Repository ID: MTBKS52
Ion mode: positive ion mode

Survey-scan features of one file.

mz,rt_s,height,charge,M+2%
155.968,762,4.1e0,-,-
143.962,763,4.1e1,-,-
142.997,763,1.7e1,-,-
468.389,763,1.2e1,-,-
185.994,763,8.0e0,-,-
512.406,764,9.0e0,-,-
131.527,764,3.0e0,-,-
639.185,764,8.0e0,-,-
130.010,764,6.1e0,-,-
112.270,764,3.0e0,-,-
102.127,765,6.1e0,-,-
108.024,765,4.1e0,-,-
113.514,765,4.1e0,-,-
122.960,765,3.0e0,-,-
109.022,765,5.1e0,-,-
328.916,765,3.0e0,-,-
337.278,766,4.3e1,-,-
130.965,766,1.4e1,-,-
126.965,766,3.4e0,-,-
140.996,766,3.0e1,-,-
100.955,766,4.1e0,-,-
495.379,766,3.0e0,-,-
101.012,767,1.1e1,-,-
108.956,767,5.3e0,-,-
130.008,767,5.1e0,-,-
110.522,767,4.1e0,-,-
288.903,767,4.1e0,-,-
429.318,768,2.2e1,-,-
341.288,768,4.1e0,-,-
143.958,768,4.2e1,-,-
111.519,768,3.9e1,-,-
243.887,768,2.5e1,-,-
256.911,768,8.3e0,-,-
183.965,768,7.1e0,-,-
202.997,768,5.1e0,-,-
114.972,768,3.0e0,-,-
195.994,769,9.7e0,-,-
137.966,769,8.1e0,-,-
102.029,769,5.9e0,-,-
561.209,769,3.0e0,-,-
